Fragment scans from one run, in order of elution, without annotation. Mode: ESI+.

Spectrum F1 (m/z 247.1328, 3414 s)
56.938 25
58.945 32
81.090 25
107.001 28
109.052 27
115.024 28
135.013 32
145.048 31
161.876 28
162.953 100
216.929 25
218.912 58
224.187 49
237.077 34

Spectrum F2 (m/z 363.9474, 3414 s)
56.978 36
145.144 9
149.084 100
150.036 49
162.944 11
201.092 11
213.194 12
215.817 10
216.224 17
276.104 15
302.175 18
304.007 16
318.036 11
351.914 10

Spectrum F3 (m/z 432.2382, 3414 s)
73.037 25
86.081 15
98.945 23
119.054 100
133.042 15
135.057 37
159.080 15
217.100 12
224.852 14
282.296 13
330.249 21
359.806 18
361.953 64
404.272 14

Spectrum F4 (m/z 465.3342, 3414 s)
71.083 14
72.933 13
315.697 11
328.038 12
358.865 12
359.799 22
360.892 35
361.375 11
361.868 100
387.345 15
431.789 21
432.218 26
447.047 12
447.921 12

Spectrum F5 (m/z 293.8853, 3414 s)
56.957 36
59.050 21
101.055 42
102.020 33
157.090 24
160.979 74
163.980 44
171.135 40
199.129 17
203.082 82
221.155 100
232.886 51
238.129 35
240.071 14

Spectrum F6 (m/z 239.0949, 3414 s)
57.078 30
73.006 65
81.013 24
91.047 61
92.113 26
95.081 24
98.855 28
116.987 31
126.161 24
211.112 17
211.862 18
216.763 19
221.940 100
222.279 44

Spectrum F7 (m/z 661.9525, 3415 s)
296.939 21
410.705 17
411.744 24
425.677 17
426.825 35
441.722 15
453.905 34
467.782 21
468.713 34
495.731 30
510.961 100
537.922 75
553.239 14
619.894 64

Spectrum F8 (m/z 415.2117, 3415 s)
72.985 20
91.039 19
119.127 100
245.084 3
333.283 4
344.897 49
397.208 4

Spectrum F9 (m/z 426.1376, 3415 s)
142.021 9
170.206 6
182.166 10
217.885 8
228.916 72
231.147 11
259.892 7
271.106 100
289.227 10
323.831 6
349.024 13
354.331 10
384.000 12
408.319 6

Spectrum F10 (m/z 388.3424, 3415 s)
56.981 9
70.986 20
90.945 10
100.945 31
111.082 57
128.996 100
146.977 44
226.966 6
227.921 6
240.983 7
247.092 7
284.713 6
285.118 8
355.209 8

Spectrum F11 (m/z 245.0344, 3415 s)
54.898 6
86.006 11
98.973 7
114.020 7
144.967 57
158.961 6
160.978 55
162.990 100
171.062 6
178.998 13
214.872 7
216.991 53
219.079 22
234.947 9

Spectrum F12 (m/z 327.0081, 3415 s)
56.981 8
72.999 8
91.117 11
98.941 28
221.024 75
225.041 39
227.100 5
228.994 4
230.064 4
232.882 5
238.025 6
239.055 100
240.169 5
251.827 4

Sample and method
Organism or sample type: Homo sapiens
Mass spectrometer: Orbitrap Eclipse
Run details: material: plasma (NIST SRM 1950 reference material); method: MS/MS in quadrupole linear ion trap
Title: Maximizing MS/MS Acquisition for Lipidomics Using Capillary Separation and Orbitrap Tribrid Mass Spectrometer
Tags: lipidomics, nanoLC, tribrid instrument
